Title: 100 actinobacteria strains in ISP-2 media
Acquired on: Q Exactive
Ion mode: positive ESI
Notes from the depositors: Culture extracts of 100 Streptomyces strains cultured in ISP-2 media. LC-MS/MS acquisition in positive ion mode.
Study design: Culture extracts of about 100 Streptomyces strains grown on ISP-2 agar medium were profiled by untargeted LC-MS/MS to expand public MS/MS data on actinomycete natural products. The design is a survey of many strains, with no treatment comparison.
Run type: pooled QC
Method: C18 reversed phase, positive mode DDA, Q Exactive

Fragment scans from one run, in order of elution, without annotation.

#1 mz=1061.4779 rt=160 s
```
177.0757 : 0.12
183.1490 : 0.16
211.1440 : 0.24
228.1706 : 1.00
288.1552 : 0.05
313.1501 : 0.06
339.2389 : 0.08
357.2501 : 0.04
367.1980 : 0.04
385.2079 : 0.06
470.2974 : 0.04
480.2814 : 0.20
497.3081 : 0.05
498.2914 : 0.19
515.3185 : 0.08
```

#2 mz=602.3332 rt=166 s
```
166.0862 : 0.21
169.1335 : 0.05
183.1491 : 0.41
184.0967 : 1.00
185.1002 : 0.05
201.1232 : 0.54
211.1440 : 0.46
217.1369 : 0.06
219.1338 : 0.24
245.1316 : 0.04
261.1444 : 0.09
283.1286 : 0.39
301.1392 : 0.37
358.1970 : 0.44
359.2002 : 0.04
401.2392 : 0.09
419.2498 : 0.20
```

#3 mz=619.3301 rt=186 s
```
201.0869 : 1.00
201.1232 : 0.24
202.0906 : 0.05
219.1339 : 0.13
229.1548 : 0.05
301.1395 : 0.04
419.2501 : 0.10
```

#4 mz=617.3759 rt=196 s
```
229.1546 : 1.00
230.1388 : 0.22
230.1575 : 0.08
248.1492 : 0.08
277.1909 : 0.31
279.2064 : 0.10
305.1859 : 0.30
307.2015 : 0.37
308.2052 : 0.04
317.1858 : 0.09
325.2120 : 0.26
335.1964 : 0.28
343.2226 : 0.16
353.2068 : 0.13
361.2341 : 0.05
371.2179 : 0.06
563.3435 : 0.04
```

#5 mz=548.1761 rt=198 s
```
120.0808 : 0.05
148.0603 : 0.15
150.0583 : 0.08
201.1231 : 0.19
207.0798 : 0.05
211.1075 : 0.08
229.1182 : 0.19
245.0807 : 0.39
259.0963 : 0.04
263.1389 : 0.05
320.1634 : 0.05
355.1175 : 0.04
365.1014 : 0.06
383.1124 : 1.00
384.1158 : 0.13
428.2036 : 0.04
```

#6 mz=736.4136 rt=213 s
```
215.1390 : 1.00
230.1386 : 0.10
245.1281 : 0.17
248.1491 : 0.06
263.1751 : 0.16
275.1749 : 0.06
291.1702 : 0.23
293.1858 : 0.52
303.1702 : 0.13
311.1964 : 0.18
321.1808 : 0.59
329.2069 : 0.12
339.1915 : 0.28
357.2016 : 0.14
362.2072 : 0.53
438.2388 : 0.29
468.2492 : 0.36
486.2610 : 0.10
```

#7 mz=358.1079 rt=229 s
```
224.0805 : 0.11
294.1098 : 1.00
295.1162 : 0.17
358.1081 : 0.50
```

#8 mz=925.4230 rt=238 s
```
414.1602 : 0.05
470.1494 : 0.07
558.2499 : 0.16
586.2445 : 0.33
587.2480 : 0.06
671.3337 : 1.00
672.3363 : 0.22
699.3294 : 0.05
```

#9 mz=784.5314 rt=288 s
```
226.2163 : 0.01
283.2385 : 0.01
291.1229 : 0.01
300.2645 : 0.09
301.2685 : 0.01
422.3741 : 0.08
423.3781 : 0.01
748.5089 : 0.01
766.5211 : 0.11
767.5230 : 0.02
784.5315 : 1.00
```

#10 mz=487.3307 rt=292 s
```
137.0571 : 0.02
209.0783 : 0.05
229.0857 : 0.02
251.2120 : 0.02
282.2538 : 0.07
283.2379 : 0.05
315.2435 : 0.02
325.1069 : 0.35
431.2934 : 0.05
470.3050 : 0.03
487.3311 : 1.00
```

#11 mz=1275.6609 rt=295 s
```
120.0444 : 1.00
121.0476 : 0.08
131.0853 : 0.04
162.0547 : 0.14
171.1169 : 0.04
232.1332 : 0.05
246.0761 : 0.09
246.1486 : 0.07
248.0916 : 0.07
264.0867 : 0.05
282.0970 : 0.86
283.1008 : 0.09
394.1853 : 0.04
408.2023 : 0.11
```

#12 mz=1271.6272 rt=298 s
```
120.0443 : 1.00
162.0552 : 0.09
165.0911 : 0.05
209.0804 : 0.13
232.1329 : 0.07
246.0755 : 0.06
246.1486 : 0.04
282.0970 : 0.76
394.1852 : 0.05
408.2016 : 0.08
```

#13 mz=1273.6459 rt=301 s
```
120.0444 : 1.00
121.0477 : 0.06
157.1011 : 0.04
162.0549 : 0.13
211.0964 : 0.11
232.1334 : 0.07
246.0761 : 0.06
246.1486 : 0.06
248.0919 : 0.04
282.0971 : 0.93
283.1005 : 0.09
394.1861 : 0.05
408.2014 : 0.10
```

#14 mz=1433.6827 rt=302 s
```
107.0490 : 0.04
120.0444 : 1.00
162.0549 : 0.15
165.0545 : 0.05
165.0913 : 0.05
209.0806 : 0.10
232.1326 : 0.06
246.0759 : 0.09
246.1485 : 0.04
248.0913 : 0.05
272.1133 : 0.04
282.0971 : 0.61
290.1238 : 0.16
394.1855 : 0.05
408.2033 : 0.06
444.1496 : 0.11
695.2766 : 0.04
```

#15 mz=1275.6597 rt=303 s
```
120.0444 : 1.00
121.0477 : 0.07
162.0550 : 0.12
211.0963 : 0.07
232.1332 : 0.07
246.0760 : 0.07
246.1490 : 0.04
248.0917 : 0.06
282.0971 : 0.97
283.1005 : 0.14
394.1859 : 0.06
408.2018 : 0.11
```

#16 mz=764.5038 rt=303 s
```
224.2009 : 0.01
263.2117 : 0.01
273.1123 : 0.01
280.2383 : 0.19
281.2410 : 0.01
282.2546 : 0.01
291.1221 : 0.02
384.3379 : 0.01
402.3477 : 0.15
403.3495 : 0.02
746.4948 : 0.21
747.5001 : 0.04
764.5051 : 1.00
```

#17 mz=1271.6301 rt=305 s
```
107.0492 : 0.05
120.0443 : 1.00
162.0549 : 0.11
165.0909 : 0.05
209.0808 : 0.10
232.1331 : 0.06
246.0760 : 0.06
246.1488 : 0.04
282.0970 : 0.84
408.2015 : 0.07
```

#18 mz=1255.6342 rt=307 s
```
120.0443 : 1.00
129.0697 : 0.05
162.0548 : 0.12
186.0546 : 0.05
211.0963 : 0.09
246.0761 : 0.07
246.1483 : 0.07
248.0910 : 0.07
282.0970 : 0.91
283.0997 : 0.07
394.1866 : 0.06
408.2007 : 0.13
```

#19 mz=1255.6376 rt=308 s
```
120.0444 : 1.00
131.0858 : 0.04
139.0392 : 0.04
162.0548 : 0.08
211.0964 : 0.09
232.1326 : 0.07
246.0762 : 0.05
246.1487 : 0.04
248.0911 : 0.06
282.0970 : 0.88
283.0999 : 0.05
394.1864 : 0.06
408.2016 : 0.13
1103.6921 : 0.06
```

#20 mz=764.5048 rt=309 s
```
273.1122 : 0.01
280.2382 : 0.17
281.2419 : 0.01
291.1225 : 0.02
309.1330 : 0.01
385.3207 : 0.01
402.3477 : 0.17
403.3510 : 0.02
728.4852 : 0.01
729.4683 : 0.02
746.4948 : 0.21
747.4982 : 0.06
764.5052 : 1.00
```

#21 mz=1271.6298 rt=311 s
```
107.0490 : 0.06
120.0443 : 1.00
147.0802 : 0.04
162.0548 : 0.11
165.0908 : 0.05
209.0805 : 0.09
232.1332 : 0.04
246.0760 : 0.04
246.1485 : 0.05
264.0864 : 0.04
282.0970 : 0.84
394.1859 : 0.05
408.2007 : 0.07
```

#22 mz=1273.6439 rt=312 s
```
120.0443 : 1.00
121.0477 : 0.06
131.0855 : 0.05
162.0549 : 0.10
211.0963 : 0.13
232.1331 : 0.06
246.0755 : 0.06
246.1484 : 0.05
248.0917 : 0.04
264.0864 : 0.05
282.0970 : 0.93
283.1004 : 0.11
394.1859 : 0.05
408.2016 : 0.09
```

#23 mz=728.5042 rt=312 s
```
282.2539 : 0.21
404.3633 : 0.15
626.4741 : 0.08
630.4837 : 0.06
648.4948 : 0.17
649.4990 : 0.04
666.5049 : 0.31
667.5089 : 0.07
684.5156 : 1.00
685.5186 : 0.24
```

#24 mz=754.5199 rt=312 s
```
226.2169 : 0.01
265.2275 : 0.02
282.2538 : 0.25
283.2577 : 0.03
386.3521 : 0.01
404.3634 : 0.16
405.3668 : 0.02
608.4645 : 0.02
626.4744 : 0.03
648.4936 : 0.01
718.5010 : 0.06
719.5036 : 0.01
735.4984 : 0.02
736.5093 : 0.25
737.5144 : 0.06
754.5203 : 1.00
```

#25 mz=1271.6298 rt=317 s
```
107.0491 : 0.06
120.0444 : 1.00
162.0548 : 0.10
209.0809 : 0.12
232.1327 : 0.07
246.0758 : 0.06
246.1490 : 0.06
282.0970 : 0.83
283.1003 : 0.05
394.1855 : 0.04
408.2013 : 0.07
```

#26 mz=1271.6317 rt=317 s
```
107.0492 : 0.06
120.0444 : 1.00
162.0549 : 0.12
209.0809 : 0.10
232.1333 : 0.06
246.0758 : 0.06
246.1490 : 0.06
248.0912 : 0.05
264.0863 : 0.06
282.0972 : 0.90
283.1004 : 0.06
394.1861 : 0.05
408.2015 : 0.08
```

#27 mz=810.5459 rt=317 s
```
121.1009 : 0.01
282.2539 : 0.18
283.2574 : 0.01
313.7383 : 0.01
313.7533 : 0.01
317.1377 : 0.01
404.3635 : 0.12
405.3667 : 0.02
774.5216 : 0.01
792.5359 : 0.17
793.5391 : 0.06
810.5470 : 1.00
```

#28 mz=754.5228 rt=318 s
```
282.2538 : 0.34
283.2571 : 0.05
404.3634 : 0.22
405.3659 : 0.03
630.4841 : 0.05
648.4938 : 0.12
649.4966 : 0.03
666.5048 : 0.11
667.5081 : 0.03
700.4904 : 0.04
718.4993 : 0.11
719.5034 : 0.02
736.5100 : 0.29
737.5140 : 0.09
754.5206 : 1.00
```

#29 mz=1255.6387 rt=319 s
```
120.0443 : 1.00
139.0389 : 0.04
162.0549 : 0.14
232.1328 : 0.06
246.0764 : 0.06
246.1487 : 0.07
264.0865 : 0.06
282.0971 : 0.96
283.1004 : 0.09
394.1858 : 0.05
408.2014 : 0.10
```

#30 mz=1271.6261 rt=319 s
```
107.0492 : 0.07
113.0595 : 0.04
120.0443 : 1.00
121.0476 : 0.04
162.0548 : 0.12
165.0909 : 0.05
209.0807 : 0.11
246.0757 : 0.05
246.1487 : 0.06
264.0863 : 0.04
282.0970 : 0.82
283.0997 : 0.06
408.2012 : 0.06
```

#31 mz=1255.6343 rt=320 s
```
120.0444 : 1.00
121.0476 : 0.06
139.0387 : 0.04
162.0549 : 0.13
211.0963 : 0.04
232.1331 : 0.07
246.0763 : 0.06
246.1487 : 0.06
264.0863 : 0.04
282.0971 : 0.97
283.1005 : 0.12
408.2018 : 0.10
```

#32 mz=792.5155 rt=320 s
```
226.2163 : 0.02
265.2273 : 0.02
282.2538 : 0.25
283.2572 : 0.03
335.1300 : 0.02
404.3633 : 0.20
405.3665 : 0.03
756.4943 : 0.03
773.5080 : 0.04
774.5067 : 0.39
775.5109 : 0.09
792.5176 : 1.00
```

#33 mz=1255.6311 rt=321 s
```
120.0444 : 1.00
121.0477 : 0.08
162.0550 : 0.12
211.0964 : 0.05
232.1337 : 0.07
246.0760 : 0.05
246.1491 : 0.05
264.0865 : 0.06
282.0971 : 0.89
283.1006 : 0.11
408.2016 : 0.07
```

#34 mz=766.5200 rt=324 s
```
226.2162 : 0.01
265.2272 : 0.01
282.2537 : 0.21
283.2572 : 0.01
291.1223 : 0.02
309.1330 : 0.01
404.3632 : 0.16
405.3665 : 0.02
730.4996 : 0.01
748.5099 : 0.19
749.5132 : 0.05
766.5205 : 1.00
```

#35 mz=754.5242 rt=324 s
```
265.2275 : 0.01
282.2538 : 0.17
283.2570 : 0.02
404.3634 : 0.10
405.3673 : 0.02
608.4640 : 0.01
626.4731 : 0.02
648.4923 : 0.01
666.5040 : 0.01
710.4941 : 0.02
718.4992 : 0.02
719.5033 : 0.01
736.5113 : 0.15
737.5140 : 0.04
754.5217 : 1.00
```

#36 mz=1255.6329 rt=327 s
```
120.0443 : 1.00
121.0478 : 0.06
139.0389 : 0.06
162.0549 : 0.12
232.1330 : 0.06
246.0760 : 0.06
246.1488 : 0.06
282.0970 : 0.83
283.1004 : 0.09
408.2016 : 0.08
```

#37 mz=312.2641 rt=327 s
```
123.0802 : 0.01
221.2008 : 0.01
224.2006 : 0.01
229.0858 : 0.11
249.1958 : 0.01
255.0650 : 0.01
256.2268 : 0.03
271.0963 : 0.02
295.0962 : 0.02
295.2378 : 0.01
312.2642 : 1.00
```

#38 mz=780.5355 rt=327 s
```
226.2164 : 0.01
265.2272 : 0.01
279.1227 : 0.01
282.2537 : 0.19
283.2570 : 0.01
287.1275 : 0.01
305.1382 : 0.02
323.1485 : 0.01
404.3633 : 0.13
405.3666 : 0.02
744.5158 : 0.01
762.5258 : 0.18
763.5292 : 0.05
780.5364 : 1.00
```

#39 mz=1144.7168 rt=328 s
```
120.0443 : 0.12
282.0967 : 0.08
282.2536 : 0.18
386.3521 : 0.05
404.3633 : 0.08
1046.6959 : 0.05
1064.7010 : 0.16
1081.7281 : 0.07
1082.7114 : 0.39
1083.7153 : 0.12
1099.7211 : 0.16
1100.7249 : 0.71
1101.7246 : 0.17
1108.6877 : 0.25
1109.6919 : 0.05
1126.7035 : 0.42
1127.7001 : 0.12
1144.7136 : 1.00
```

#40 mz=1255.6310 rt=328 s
```
120.0443 : 1.00
121.0476 : 0.05
162.0548 : 0.14
232.1328 : 0.06
246.0763 : 0.06
246.1487 : 0.07
248.0916 : 0.05
264.0858 : 0.05
282.0969 : 0.87
283.0999 : 0.09
408.2016 : 0.09
```

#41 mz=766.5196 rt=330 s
```
226.2163 : 0.01
265.2269 : 0.01
282.2537 : 0.19
283.2574 : 0.02
291.1226 : 0.02
387.3358 : 0.01
392.3271 : 0.01
393.3309 : 0.01
404.3633 : 0.14
405.3666 : 0.03
730.4965 : 0.01
747.5000 : 0.01
748.5096 : 0.19
749.5135 : 0.04
766.5204 : 1.00
```

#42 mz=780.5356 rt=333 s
```
226.2163 : 0.01
265.2274 : 0.01
282.2536 : 0.18
283.2569 : 0.02
291.1220 : 0.01
296.2695 : 0.02
404.3631 : 0.07
405.3667 : 0.01
418.3786 : 0.09
419.3803 : 0.01
744.5150 : 0.01
762.5251 : 0.21
763.5284 : 0.05
780.5358 : 1.00
```

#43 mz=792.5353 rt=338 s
```
265.2273 : 0.01
282.2538 : 0.31
283.2568 : 0.02
308.2697 : 0.02
430.3789 : 0.24
431.3829 : 0.03
756.5156 : 0.02
774.5255 : 0.29
775.5275 : 0.07
792.5362 : 1.00
```

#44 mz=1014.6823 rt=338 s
```
856.2162 : 0.01
978.6553 : 0.06
996.6711 : 0.33
997.6777 : 0.08
1014.6818 : 1.00
```

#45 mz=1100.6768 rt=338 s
```
344.3055 : 0.02
718.5354 : 0.02
996.6731 : 0.05
1002.6622 : 0.03
1020.6706 : 0.14
1021.6693 : 0.03
1038.6825 : 0.33
1039.6849 : 0.07
1046.6483 : 0.04
1056.6931 : 0.51
1057.6963 : 0.19
1064.6625 : 0.13
1065.6626 : 0.05
1082.6692 : 0.32
1083.6709 : 0.08
1100.6779 : 1.00
```

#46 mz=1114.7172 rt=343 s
```
120.0443 : 1.00
121.0476 : 0.09
232.1333 : 0.07
246.1489 : 0.09
282.2538 : 0.25
404.3633 : 0.12
724.5138 : 0.05
768.4985 : 0.08
1010.7194 : 0.06
1034.7112 : 0.07
1052.7191 : 0.18
1069.7322 : 0.06
1070.7404 : 0.50
1071.7422 : 0.11
1078.7061 : 0.11
1096.7190 : 0.17
1097.7076 : 0.05
1114.7296 : 0.65
```

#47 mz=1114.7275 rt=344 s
```
120.0443 : 1.00
121.0476 : 0.12
232.1328 : 0.09
246.1484 : 0.08
282.2539 : 0.31
404.3634 : 0.17
724.5076 : 0.07
768.5021 : 0.08
1010.7241 : 0.07
1034.7202 : 0.12
1052.7267 : 0.21
1053.7273 : 0.06
1069.7306 : 0.12
1070.7402 : 0.49
1071.7321 : 0.15
1078.7029 : 0.12
1096.7125 : 0.20
1114.7305 : 0.79
```

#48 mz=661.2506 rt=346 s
```
553.1488 : 0.22
565.1854 : 0.53
566.1885 : 0.42
571.1579 : 0.34
572.1630 : 0.30
581.2166 : 0.28
582.2204 : 0.23
583.1960 : 0.73
584.1997 : 0.66
589.1708 : 0.29
601.2060 : 0.39
602.2100 : 0.38
607.1959 : 0.44
608.1983 : 0.42
625.2062 : 0.97
626.2095 : 1.00
643.2162 : 0.52
644.2204 : 0.55
```

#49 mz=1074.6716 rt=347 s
```
120.0443 : 0.15
261.1599 : 0.13
298.2119 : 0.17
374.2433 : 0.13
445.2806 : 0.23
558.3654 : 0.14
666.3857 : 0.16
671.4473 : 0.15
877.5521 : 0.15
907.5624 : 0.17
912.6255 : 0.15
990.6379 : 0.76
991.6391 : 0.17
1002.6400 : 0.33
1020.6479 : 0.94
1021.6499 : 0.22
1056.7338 : 1.00
1057.7452 : 0.15
```

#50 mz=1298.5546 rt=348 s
```
145.0647 : 0.23
183.1491 : 0.83
211.1440 : 0.68
227.1389 : 0.16
228.1706 : 1.00
242.1174 : 0.31
252.1017 : 0.10
270.1122 : 0.27
311.1023 : 0.27
322.2122 : 0.12
340.2229 : 0.13
357.2493 : 0.16
428.1450 : 0.29
451.1248 : 0.13
469.1351 : 0.51
487.1461 : 0.26
563.1406 : 0.12
849.2720 : 0.16
```

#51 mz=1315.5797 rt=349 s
```
145.0647 : 0.16
183.1491 : 0.64
211.1440 : 0.55
227.1388 : 0.14
228.1706 : 1.00
242.1173 : 0.17
270.1124 : 0.23
311.1023 : 0.22
322.2123 : 0.12
340.2233 : 0.13
357.2497 : 0.22
428.1450 : 0.29
469.1352 : 0.45
487.1459 : 0.22
570.1826 : 0.10
849.2714 : 0.21
867.2824 : 0.12
906.2947 : 0.11
```

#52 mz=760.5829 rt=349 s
```
121.1011 : 0.02
369.3262 : 0.02
386.3527 : 0.34
387.3558 : 0.05
460.3899 : 0.02
616.4683 : 0.02
742.5724 : 0.05
760.5830 : 1.00
```

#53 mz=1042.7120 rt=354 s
```
372.3379 : 0.01
1005.7209 : 0.02
1006.6961 : 0.06
1023.7266 : 0.05
1024.7042 : 0.29
1025.7076 : 0.09
1042.7147 : 1.00
```

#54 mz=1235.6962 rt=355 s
```
288.1914 : 0.05
1066.6709 : 0.18
1067.6742 : 0.05
1084.6820 : 1.00
1085.6844 : 0.26
1102.6914 : 0.11
1120.7018 : 0.06
1138.7126 : 0.05
```

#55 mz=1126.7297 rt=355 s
```
120.0443 : 0.04
386.3527 : 0.07
1022.7242 : 0.14
1028.7144 : 0.08
1046.7169 : 0.13
1063.7224 : 0.06
1064.7288 : 0.33
1065.7299 : 0.09
1072.7029 : 0.10
1081.7338 : 0.10
1082.7433 : 0.95
1083.7465 : 0.27
1090.7051 : 0.12
1091.7103 : 0.04
1107.7103 : 0.05
1108.7148 : 0.23
1109.7162 : 0.07
1126.7308 : 1.00
```

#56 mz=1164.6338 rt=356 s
```
818.5311 : 0.16
988.6259 : 0.06
1048.6608 : 0.11
1066.6716 : 1.00
1067.6748 : 0.25
1084.6802 : 0.07
```

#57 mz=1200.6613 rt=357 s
```
174.1236 : 0.09
242.1862 : 0.17
244.1654 : 0.19
288.1915 : 0.32
818.5309 : 0.15
836.5414 : 0.12
854.5534 : 0.12
1066.6699 : 0.31
1067.6749 : 0.10
1084.6815 : 1.00
1085.6860 : 0.30
1094.7080 : 0.13
1102.6912 : 0.95
1103.6945 : 0.24
1120.7014 : 0.57
1121.7045 : 0.19
1138.6960 : 0.10
1156.7107 : 0.11
```

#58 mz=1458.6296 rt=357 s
```
466.1930 : 0.35
484.2028 : 0.25
564.2297 : 0.20
579.2405 : 0.23
591.2412 : 0.17
609.2516 : 0.50
626.2780 : 0.27
650.2770 : 0.19
661.3148 : 0.15
680.2881 : 0.40
739.3254 : 0.65
751.3253 : 0.24
752.3085 : 0.22
769.3357 : 1.00
794.3190 : 0.30
865.3569 : 0.25
924.3931 : 0.25
954.4044 : 0.41
```

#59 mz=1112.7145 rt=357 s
```
120.0443 : 0.45
246.1488 : 0.04
372.3371 : 0.05
954.6789 : 0.04
972.6857 : 0.04
990.6944 : 0.03
1008.7084 : 0.12
1014.6973 : 0.08
1032.7092 : 0.11
1050.7185 : 0.31
1051.7202 : 0.08
1058.6868 : 0.09
1068.7288 : 0.82
1069.7323 : 0.26
1076.6984 : 0.11
1094.7083 : 0.29
1095.7119 : 0.09
1112.7184 : 1.00
```

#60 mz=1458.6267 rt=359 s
```
466.1927 : 0.30
484.2037 : 0.25
564.2300 : 0.20
579.2394 : 0.22
591.2404 : 0.18
609.2508 : 0.42
626.2765 : 0.27
650.2791 : 0.21
680.2882 : 0.32
739.3251 : 0.63
751.3246 : 0.25
752.3071 : 0.23
769.3353 : 1.00
794.3173 : 0.24
865.3569 : 0.26
924.3934 : 0.25
936.3896 : 0.18
954.4036 : 0.35
```

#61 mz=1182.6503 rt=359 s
```
174.1236 : 0.04
242.1860 : 0.09
244.1655 : 0.05
288.1915 : 0.11
356.2544 : 0.05
516.3278 : 0.04
596.3907 : 0.05
818.5305 : 0.07
1048.6616 : 0.07
1066.6713 : 0.32
1067.6741 : 0.08
1084.6819 : 1.00
1085.6852 : 0.24
1102.6923 : 0.24
1103.6960 : 0.06
```

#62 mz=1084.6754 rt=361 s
```
386.3541 : 0.02
516.3279 : 0.05
818.5327 : 0.07
980.6780 : 0.04
1004.6761 : 0.08
1006.6363 : 0.02
1022.6871 : 0.15
1023.6908 : 0.05
1040.6987 : 0.27
1041.6998 : 0.08
1047.7299 : 0.03
1048.6473 : 0.06
1048.7493 : 0.03
1049.6656 : 0.02
1065.7391 : 0.14
1066.6621 : 0.31
1067.6716 : 0.10
1084.6715 : 1.00
```

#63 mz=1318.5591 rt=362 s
```
683.2961 : 0.11
868.3651 : 1.00
869.3677 : 0.15
```

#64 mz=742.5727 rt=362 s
```
369.3263 : 0.02
386.3528 : 0.31
387.3561 : 0.04
460.3895 : 0.02
724.5637 : 0.03
742.5726 : 1.00
```

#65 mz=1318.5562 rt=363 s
```
683.2962 : 0.11
868.3652 : 1.00
869.3680 : 0.14
```

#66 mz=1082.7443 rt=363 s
```
412.3699 : 0.02
1020.6808 : 0.02
1028.7144 : 0.01
1038.6919 : 0.03
1046.7280 : 0.07
1047.7261 : 0.02
1064.7354 : 0.33
1065.7399 : 0.09
1082.7462 : 1.00
```

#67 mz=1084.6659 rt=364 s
```
386.3534 : 0.07
516.3275 : 0.06
818.5306 : 0.05
962.6680 : 0.05
980.6749 : 0.09
986.6681 : 0.05
1004.6764 : 0.18
1022.6873 : 0.48
1023.6888 : 0.12
1040.6980 : 0.79
1041.7019 : 0.18
1047.7249 : 0.07
1048.6525 : 0.21
1065.7383 : 0.24
1066.6736 : 0.42
1066.7562 : 0.33
1067.6638 : 0.14
1084.6792 : 1.00
```

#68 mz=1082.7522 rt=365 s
```
1028.7123 : 0.02
1046.7263 : 0.06
1047.7240 : 0.02
1064.7360 : 0.32
1065.7390 : 0.09
1082.7458 : 1.00
```

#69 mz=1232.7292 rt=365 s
```
1048.7056 : 0.12
1066.7109 : 0.10
1092.6943 : 0.11
1108.7244 : 0.10
1110.7024 : 0.12
1126.7360 : 0.30
1144.7457 : 0.34
1145.7473 : 0.11
1152.7140 : 0.12
1170.7262 : 0.37
1171.7277 : 0.11
1187.7507 : 0.16
1188.7361 : 0.77
1189.7383 : 0.19
1196.7064 : 0.11
1214.7148 : 0.34
1215.7189 : 0.13
1232.7257 : 1.00
```

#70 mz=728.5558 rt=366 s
```
121.1012 : 0.01
231.1337 : 0.01
355.3105 : 0.02
369.3258 : 0.01
372.3371 : 0.15
373.3397 : 0.02
386.3527 : 0.19
387.3557 : 0.03
710.5461 : 0.03
728.5569 : 1.00
```

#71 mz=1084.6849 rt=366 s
```
386.3531 : 0.08
516.3290 : 0.06
818.5324 : 0.06
980.6762 : 0.10
1004.6775 : 0.19
1006.6307 : 0.06
1022.6877 : 0.51
1023.6941 : 0.12
1040.6990 : 0.89
1041.7040 : 0.25
1047.7318 : 0.17
1048.6646 : 0.14
1048.7507 : 0.08
1065.7385 : 0.82
1066.6664 : 0.47
1066.7483 : 0.65
1067.6758 : 0.12
1084.6727 : 1.00
```

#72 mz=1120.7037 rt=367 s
```
120.0444 : 0.04
516.3282 : 0.04
596.3900 : 0.17
614.4006 : 0.84
615.4040 : 0.13
642.3951 : 0.19
854.5511 : 0.10
1102.6926 : 0.17
1103.6951 : 0.07
1120.7035 : 1.00
```

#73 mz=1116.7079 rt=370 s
```
120.0442 : 0.05
1012.7065 : 0.06
1035.7059 : 0.07
1036.7059 : 0.18
1037.7084 : 0.06
1053.7208 : 0.23
1054.7148 : 0.46
1055.7102 : 0.11
1062.6887 : 0.06
1071.7347 : 0.42
1072.7251 : 0.81
1073.7300 : 0.15
1079.6982 : 0.10
1080.6949 : 0.20
1097.7050 : 0.25
1098.7037 : 0.38
1099.7078 : 0.11
1116.7155 : 1.00
```

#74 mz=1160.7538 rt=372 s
```
335.0731 : 0.04
426.3698 : 0.07
454.3624 : 0.04
1002.6987 : 0.10
1020.7065 : 0.11
1062.7341 : 0.10
1080.7440 : 1.00
1081.7477 : 0.22
1098.7543 : 0.93
1099.7581 : 0.21
1115.7391 : 0.05
1116.7455 : 0.06
1124.7278 : 0.05
1142.7439 : 0.34
1143.7445 : 0.07
1160.7538 : 0.12
```
